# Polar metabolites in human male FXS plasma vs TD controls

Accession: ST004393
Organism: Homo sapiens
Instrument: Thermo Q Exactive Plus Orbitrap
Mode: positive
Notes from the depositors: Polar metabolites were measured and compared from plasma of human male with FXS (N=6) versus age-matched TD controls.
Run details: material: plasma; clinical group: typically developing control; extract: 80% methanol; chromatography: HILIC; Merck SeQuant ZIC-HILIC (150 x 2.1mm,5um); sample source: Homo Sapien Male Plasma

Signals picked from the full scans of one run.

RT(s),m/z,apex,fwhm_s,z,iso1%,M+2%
569,180.087,7.6e4,48,-,-,-
569,170.081,5.2e4,45,-,-,-
569,142.105,4.6e4,27,-,-,-
569,311.945,4.0e4,10,-,-,-
570,264.191,1.7e5,58,-,-,-
570,158.165,7.1e4,51,-,-,-
570,120.081,6.6e4,56,-,-,-
570,155.154,5.6e4,55,-,-,-
570,140.070,5.6e4,23,-,-,-
570,130.106,4.4e4,9,-,-,-
570,103.087,4.3e4,7,-,-,-
572,127.123,2.9e5,95,-,-,-
572,125.107,9.4e4,71,-,-,-
572,195.134,7.5e4,39,-,-,-
572,89.071,6.4e4,59,-,-,-
572,225.144,5.9e4,32,-,-,-
573,263.087,2.1e5,20,-,-,-
573,128.953,1.6e5,33,-,-,-
573,88.079,8.6e4,19,-,-,-
573,247.106,7.3e4,52,-,-,-
573,161.096,5.5e4,42,-,-,-
575,142.097,1.6e5,84,-,-,-
575,276.155,1.2e5,13,-,-,-
575,966.439,1.0e5,10,-,-,-
575,285.069,9.3e4,20,-,-,-
575,118.083,8.6e4,22,-,-,-
575,870.047,8.5e4,9,-,-,-
575,182.165,7.1e4,56,-,-,-
575,210.123,7.0e4,56,-,-,-
575,137.984,5.7e4,36,-,-,-
575,278.903,5.5e4,29,-,-,-
575,238.176,5.4e4,14,-,-,-
575,122.006,4.4e4,16,-,-,-
575,188.092,4.1e4,13,-,-,-
575,150.102,4.1e4,10,-,-,-
576,128.118,3.7e5,104,-,-,-
576,194.129,2.3e5,110,-,-,-
576,212.139,2.3e5,58,-,-,-
576,165.102,1.9e5,108,-,-,-
576,294.202,1.6e5,51,-,-,-
576,223.165,1.1e5,100,-,-,-
576,119.118,1.0e5,66,-,-,-
576,156.113,1.0e5,72,-,-,-
576,156.149,8.7e4,55,-,-,-
576,959.496,8.4e4,17,-,-,-
576,222.112,8.1e4,55,-,-,-
576,178.133,8.0e4,62,-,-,-
576,101.071,7.9e4,63,-,-,-
576,140.070,6.8e4,14,-,-,-
576,213.159,6.4e4,55,-,-,-
576,120.091,6.1e4,58,-,-,-
576,214.099,5.9e4,27,-,-,-
576,190.097,5.6e4,27,-,-,-
576,127.058,5.0e4,12,-,-,-
576,196.144,4.4e4,16,-,-,-
576,273.253,4.2e4,10,-,-,-
576,208.133,4.0e4,17,-,-,-
577,203.175,3.0e5,102,-,-,-
577,177.102,2.5e5,118,-,-,-
577,209.149,1.8e5,92,-,-,-
577,247.166,1.6e5,96,-,-,-
577,106.099,1.3e5,87,-,-,-
577,164.118,1.3e5,114,-,-,-
577,182.129,1.2e5,53,-,-,-
577,76.076,1.1e5,94,-,-,-
577,91.055,1.0e5,82,-,-,-
577,252.191,9.1e4,38,-,-,-
577,118.091,8.8e4,40,-,-,-
577,527.158,8.6e4,23,-,-,-
577,118.134,7.7e4,45,-,-,-
577,179.154,7.6e4,53,-,-,-
577,223.074,7.6e4,9,-,-,-
577,489.113,7.1e4,10,-,-,-
577,231.181,7.0e4,49,-,-,-
577,73.085,7.0e4,61,-,-,-
577,162.102,6.4e4,48,-,-,-
577,298.197,5.3e4,16,-,-,-
577,74.095,4.8e4,16,-,-,-
577,310.114,4.6e4,16,-,-,-
579,70.066,5.1e5,101,-,-,-
579,146.165,2.3e5,42,-,-,-
579,170.129,1.3e5,112,-,-,-
579,126.074,8.8e4,69,-,-,-
580,250.093,2.8e5,30,-,-,-
580,141.121,9.1e4,68,-,-,-
580,197.128,5.6e4,27,-,-,-
580,142.123,5.5e4,10,-,-,-
580,189.160,5.5e4,26,-,-,-
580,135.092,4.6e4,17,-,-,-
582,124.041,1.4e5,33,-,-,-
582,140.082,8.7e4,65,-,-,-
582,191.081,6.0e4,35,-,-,-
582,255.155,6.0e4,46,-,-,-
582,166.064,4.7e4,16,-,-,-
583,94.065,9.1e4,48,-,-,-
583,144.102,7.3e4,62,-,-,-
583,239.160,6.3e4,39,-,-,-
583,163.112,6.1e4,62,-,-,-
583,142.050,5.3e4,9,-,-,-
583,180.113,5.2e4,26,-,-,-
583,138.091,4.8e4,25,-,-,-
583,185.165,4.7e4,20,-,-,-
585,156.042,2.1e5,48,-,-,-
585,966.495,1.3e5,6,-,-,-
585,142.086,6.3e4,29,-,-,-
585,71.061,5.2e4,27,-,-,-
586,230.150,1.5e5,33,-,-,-
586,218.984,1.0e5,65,-,-,-
586,137.059,1.0e5,82,-,-,-
586,131.082,8.3e4,43,-,-,-
586,870.149,6.2e4,6,-,-,-
586,174.160,5.8e4,45,-,-,-
586,105.074,5.8e4,35,-,-,-
586,126.091,5.3e4,40,-,-,-
586,200.139,4.5e4,10,-,-,-
586,71.069,4.3e4,13,-,-,-
586,171.076,4.1e4,10,-,-,-
588,183.113,1.2e5,117,-,-,-
588,915.628,1.1e5,12,-,-,-
588,142.948,9.6e4,63,-,-,-
588,249.144,9.5e4,65,-,-,-
588,167.118,6.9e4,50,-,-,-
588,280.983,6.5e4,17,-,-,-
588,182.092,5.3e4,20,-,-,-
588,156.990,4.8e4,12,-,-,-
589,132.121,7.6e4,61,-,-,-
589,959.547,7.6e4,10,-,-,-
589,172.097,7.2e4,59,-,-,-
590,151.096,9.9e4,66,-,-,-
590,134.117,5.6e4,23,-,-,-
590,124.044,5.2e4,6,-,-,-
592,195.113,3.0e5,111,-,-,-
592,863.643,8.0e4,17,-,-,-
592,111.044,6.4e4,55,-,-,-
592,163.086,5.5e4,52,-,-,-
592,959.156,5.1e4,7,-,-,-
592,208.108,4.9e4,13,-,-,-
592,148.108,4.3e4,9,-,-,-
593,387.150,1.5e5,9,-,-,-
593,966.773,9.5e4,7,-,-,-
593,965.491,9.3e4,10,-,-,-
593,915.732,9.2e4,16,-,-,-
593,279.093,8.2e4,62,-,-,-
593,154.086,7.9e4,61,-,-,-
593,173.128,7.8e4,33,-,-,-
593,165.113,7.0e4,59,-,-,-
593,112.095,6.6e4,39,-,-,-
593,138.066,6.6e4,26,-,-,-
593,144.138,6.4e4,62,-,-,-
593,104.141,6.1e4,7,-,-,-
593,339.264,5.6e4,22,-,-,-
593,136.076,5.1e4,13,-,-,-
593,220.133,5.0e4,19,-,-,-
593,148.087,4.8e4,14,-,-,-
595,339.037,2.3e5,13,-,-,-
595,119.086,1.0e5,36,-,-,-
595,104.097,5.9e4,13,-,-,-
595,362.113,5.7e4,9,-,-,-
595,239.149,5.0e4,30,-,-,-
596,205.154,1.8e5,17,-,-,-
596,193.133,7.3e4,61,-,-,-
598,104.111,2.5e5,19,-,-,-
598,104.110,2.1e5,14,-,-,-
598,104.112,1.1e5,13,-,-,-
598,361.019,8.0e4,13,-,-,-
598,131.162,6.5e4,58,-,-,-
598,182.084,6.0e4,13,-,-,-
598,142.105,5.5e4,16,-,-,-
599,337.171,2.5e5,10,-,-,-
599,136.097,7.0e4,53,-,-,-
599,108.045,6.7e4,68,-,-,-
602,759.859,9.3e4,17,-,-,-
602,122.071,7.6e4,66,-,-,-
602,447.990,7.3e4,12,-,-,-
603,309.165,1.3e5,13,-,-,-
603,295.150,9.0e4,9,-,-,-
605,429.979,2.3e5,20,-,-,-
605,203.006,1.0e5,63,-,-,-
605,492.988,8.8e4,14,-,-,-
606,720.916,2.6e5,20,-,-,-
606,760.020,2.0e5,7,-,-,-
612,759.942,2.2e5,14,-,-,-
612,176.118,1.5e5,94,-,-,-
612,193.097,1.1e5,105,-,-,-
612,121.076,6.6e4,72,-,-,-
613,427.095,2.4e5,12,-,-,-
616,780.938,1.8e5,23,-,-,-
616,73.077,1.4e5,40,-,-,-
616,105.099,1.1e5,98,-,-,-
616,144.102,7.9e4,14,-,-,-
618,759.748,1.9e5,12,-,-,-
618,779.936,8.7e4,16,-,-,-
619,739.836,3.0e5,12,-,-,-
619,370.073,1.8e5,12,-,-,-
619,140.082,7.6e4,22,-,-,-
621,185.092,6.7e4,14,-,-,-
622,803.335,2.4e5,13,-,-,-
622,780.853,2.2e5,9,-,-,-
622,721.174,1.8e5,17,-,-,-
624,720.863,1.6e5,14,-,-,-
